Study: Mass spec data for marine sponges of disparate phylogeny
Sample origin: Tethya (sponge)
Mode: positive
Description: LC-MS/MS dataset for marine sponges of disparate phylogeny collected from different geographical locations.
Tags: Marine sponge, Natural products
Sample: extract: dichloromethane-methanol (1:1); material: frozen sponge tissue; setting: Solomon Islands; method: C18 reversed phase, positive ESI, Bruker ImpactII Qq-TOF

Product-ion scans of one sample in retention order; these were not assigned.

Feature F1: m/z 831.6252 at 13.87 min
109.1016	32
134.0965	190
137.1324	37
180.1016	607
181.1050	67
205.1947	58
371.2942	492
372.2977	119
411.2872	123
426.3000	999
427.3036	288
428.3069	41
448.2818	322
449.2853	87

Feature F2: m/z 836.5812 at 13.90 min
134.0964	36
180.1016	92
287.1979	33
411.2866	384
412.2898	99
426.2998	103
427.3035	78
448.2819	999
449.2852	309
450.2893	44

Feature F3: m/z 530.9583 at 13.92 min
86.0063	48
113.0149	32
143.0256	263
144.0320	64
145.0227	46
166.0182	32
171.0197	70
179.0019	507
180.0051	31
180.9992	283
201.9946	176
203.9921	128
206.9969	404
207.9998	35
208.9938	222
242.9735	999
243.9773	85
244.9705	787
245.9744	54
246.9680	135
286.9933	306
287.9959	38
288.9904	238
290.9877	45
528.9617	61
530.9582	116

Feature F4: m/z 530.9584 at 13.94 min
86.0065	66
95.0864	44
143.0256	312
144.0328	69
145.0231	72
146.9765	39
171.0209	93
179.0022	659
180.0052	49
180.9991	310
182.9970	35
201.9949	191
203.9923	132
206.9967	514
208.0003	41
208.9942	269
242.9735	999
243.9768	89
244.9704	746
245.9742	52
246.9678	132
255.9517	37
286.9932	290
288.9904	233
290.9874	42
528.9598	44
529.2764	50
530.9573	112

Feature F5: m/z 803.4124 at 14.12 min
184.0731	89
472.3011	38
561.2978	37
699.3995	49
705.4308	66
723.3992	109
724.4025	45
741.4084	199
742.4126	90
743.4072	75
785.3991	63
803.4095	999

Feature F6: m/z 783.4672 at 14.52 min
86.0967	45
124.9998	42
137.1325	60
184.0734	999
185.0767	56
387.2505	216
388.2551	54
585.3777	45
679.4551	367
680.4590	175
703.4565	52
721.4678	292
722.4714	103
783.4672	942

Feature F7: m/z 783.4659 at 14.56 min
137.1315	49
184.0728	999
185.0766	37
387.2508	126
389.2307	54
585.3770	54
661.4415	46
679.4540	373
680.4592	153
703.4538	57
721.4662	272
722.4691	125
783.4661	927

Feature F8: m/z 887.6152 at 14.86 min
95.0859	48
109.1013	33
123.1168	41
137.1323	189
308.1854	32
320.1855	31
398.3053	57
426.3004	47
444.3105	999
445.3138	294
446.3169	48

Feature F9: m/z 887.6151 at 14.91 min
95.0856	46
109.1012	33
123.1167	39
137.1321	172
308.1849	33
320.1847	32
398.3048	53
426.3001	49
444.3099	999
445.3131	284
446.3163	47

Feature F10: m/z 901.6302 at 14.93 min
95.0856	40
123.1168	32
137.1323	148
184.0729	54
398.3040	48
426.2993	125
427.3036	37
444.3098	999
445.3133	268
446.3171	46
457.3285	33
458.3262	53

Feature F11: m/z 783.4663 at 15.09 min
184.0724	42
341.2062	26
361.2335	34
364.2830	68
365.2872	17
383.2166	40
389.2279	56
396.3080	25
399.3251	19
477.3347	19
585.3738	64
586.3779	29
617.4158	33
659.4269	37
661.4426	55
662.4453	27
677.4398	18
679.4521	394
680.4553	162
681.4561	39
703.4529	57
704.4538	25
721.4626	296
722.4658	142
723.4703	33
783.4632	999

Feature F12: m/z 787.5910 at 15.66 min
109.1010	17
137.1325	62
143.1425	27
184.0737	65
386.3055	66
399.3248	51
400.3274	19
404.3160	35
787.5919	999

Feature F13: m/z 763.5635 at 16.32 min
184.0731	107
393.2762	999
394.2798	281
395.2829	34

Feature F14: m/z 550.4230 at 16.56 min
76.0760	30
156.0417	34
378.4076	43
550.4229	999

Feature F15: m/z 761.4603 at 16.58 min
168.0781	41
184.0727	423
761.4604	999

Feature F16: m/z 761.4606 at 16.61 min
168.0772	96
184.0725	684
185.0758	51
761.4598	999

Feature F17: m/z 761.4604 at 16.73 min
104.1073	50
168.0777	117
169.0853	41
184.0725	923
185.0757	56
717.4702	45
740.4831	38
757.5072	40
758.6036	50
759.6092	38
761.4605	999

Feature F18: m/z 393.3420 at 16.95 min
81.0702	38
95.0855	36
123.0798	59
137.0595	39
149.0230	37
151.0747	999
152.0782	87
157.1005	68
361.3097	138

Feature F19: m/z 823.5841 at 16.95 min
184.0726	224
423.2863	999
424.2898	296
425.2943	38

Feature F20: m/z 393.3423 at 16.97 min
81.0701	41
95.0855	43
123.0800	62
137.0586	55
149.0222	53
151.0746	999
152.0782	88
157.1004	85
183.1153	37
361.3098	131
391.3356	40

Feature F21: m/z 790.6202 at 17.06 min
86.0973	31
104.1068	896
105.1099	62
132.1012	300
178.1064	59
184.0727	300
790.6190	999

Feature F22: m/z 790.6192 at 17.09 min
86.0964	42
104.1069	999
105.1113	39
132.1015	303
178.1082	37
184.0729	514
788.6120	53
790.6188	945

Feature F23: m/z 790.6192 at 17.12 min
104.1068	997
132.1014	289
178.1075	69
184.0726	782
185.0769	51
414.3357	57
788.6161	97
790.6184	999

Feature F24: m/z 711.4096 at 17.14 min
104.1066	26
109.1009	30
184.0725	103
388.2035	33
489.2815	53
693.3978	95
694.4007	41
708.4584	39
708.5767	31
711.4072	999

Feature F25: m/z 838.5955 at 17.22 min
184.0726	999
185.0760	54
838.5969	192

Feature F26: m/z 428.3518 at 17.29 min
81.0701	86
95.0850	102
105.0702	52
107.0857	92
109.1008	111
123.1157	79
133.1014	57
135.1162	63
152.1066	54
177.1634	72
184.0732	160
259.2413	79
426.3731	64
428.3521	999

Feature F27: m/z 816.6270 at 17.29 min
104.1068	208
132.1017	50
184.0727	999
185.0763	57
798.6003	33
814.6253	34
816.6304	252

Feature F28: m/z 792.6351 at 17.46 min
86.0967	34
104.1070	166
124.9996	33
132.1016	52
184.0726	999
185.0758	44
789.6293	63
790.6298	52
792.6362	184

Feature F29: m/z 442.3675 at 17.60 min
81.0701	71
93.0698	70
95.0853	138
105.0706	45
107.0852	66
109.1003	92
121.1006	86
123.1163	66
133.1007	45
135.1161	74
137.1315	78
147.1163	42
149.1321	46
170.1170	72
175.1473	50
177.1624	66
184.0730	57
259.2404	56
440.3161	41
440.3501	46
442.3666	999

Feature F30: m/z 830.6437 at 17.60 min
86.0966	32
121.0645	48
184.0725	999
185.0757	53
196.0720	67
828.6219	41
830.6428	301

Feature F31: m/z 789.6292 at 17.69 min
86.0970	35
104.1074	57
124.9998	31
184.0724	999
185.0753	68
786.6168	49
787.6226	42
789.6290	861

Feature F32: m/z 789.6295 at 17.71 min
104.1069	60
184.0726	944
185.0764	48
786.6109	53
787.6172	39
789.6293	999

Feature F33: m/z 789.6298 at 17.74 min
104.1075	39
184.0724	811
185.0763	40
786.6270	46
787.6197	29
789.6291	999

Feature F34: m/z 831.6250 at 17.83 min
109.1006	63
137.1320	32
177.1626	31
184.0722	999
185.0754	33
675.5001	33
768.5560	32
829.6063	55
831.6243	123

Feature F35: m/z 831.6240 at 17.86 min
109.1011	57
124.9993	31
137.1323	47
184.0724	999
185.0758	33
539.3763	32
675.5016	51
829.6104	43
831.6240	136

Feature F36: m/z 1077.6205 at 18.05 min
527.3151	33
528.3188	30
529.3171	10
1056.6433	14
1057.6454	7
1077.6219	999

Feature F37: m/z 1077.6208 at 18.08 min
527.3148	50
528.3198	36
529.3159	14
1056.6428	17
1077.6229	999

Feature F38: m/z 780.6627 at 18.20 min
104.1068	52
184.0730	999
185.0763	50
778.5970	151
780.6664	454

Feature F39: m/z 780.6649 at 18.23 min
184.0730	999
185.0761	68
778.5974	120
780.6660	453

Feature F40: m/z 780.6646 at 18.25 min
104.1066	40
184.0729	999
185.0761	69
778.5976	148
780.6667	357

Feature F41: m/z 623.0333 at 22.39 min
289.9425	132
331.9528	189
393.9700	301
413.9767	146
415.9726	133
455.9891	227
475.9937	248
477.9903	324
540.0062	755
558.0165	341
623.0316	999

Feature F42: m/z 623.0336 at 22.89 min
289.9428	123
331.9542	166
351.9593	140
393.9713	266
413.9774	224
415.9716	179
455.9896	217
475.9958	236
477.9906	404
540.0065	878
558.0170	253
623.0340	999

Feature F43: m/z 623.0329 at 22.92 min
125.9924	114
331.9542	162
351.9602	125
393.9698	306
413.9771	173
415.9732	176
455.9861	255
475.9944	309
477.9890	418
540.0064	804
558.0172	283
623.0319	999

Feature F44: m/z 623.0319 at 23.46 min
331.9529	241
351.9590	208
393.9696	338
413.9777	239
415.9712	200
455.9868	253
475.9926	310
477.9886	387
540.0066	938
558.0164	269
623.0321	999

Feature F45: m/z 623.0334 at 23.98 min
331.9535	159
393.9703	256
413.9785	130
415.9729	142
455.9881	185
475.9938	243
477.9897	345
540.0056	643
558.0186	219
623.0323	999

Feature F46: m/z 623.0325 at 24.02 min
331.9543	133
393.9707	317
413.9769	139
415.9721	152
455.9883	250
475.9938	237
477.9891	334
540.0073	734
558.0176	230
623.0325	999

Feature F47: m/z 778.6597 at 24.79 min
86.0965	30
124.9996	36
168.0780	290
184.0730	999
185.0760	61
236.1495	53
381.3511	41
500.3935	78
514.4113	71
776.6191	33
778.6550	208

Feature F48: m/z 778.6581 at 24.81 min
168.0780	264
184.0729	999
185.0760	50
196.0728	41
236.1485	54
381.3517	38
500.3937	91
501.3999	35
514.4114	67
776.6179	33
778.6559	237

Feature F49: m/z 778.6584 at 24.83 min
124.9998	34
168.0778	254
184.0727	999
185.0755	66
196.0728	49
236.1483	70
381.3501	39
500.3943	99
501.3975	34
514.4097	61
776.6173	34
778.6549	237

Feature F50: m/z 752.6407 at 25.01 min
95.0858	49
184.0728	999
185.0771	62
236.1488	91
373.2349	48
375.2504	77
474.3803	128
514.4094	109
752.6397	373
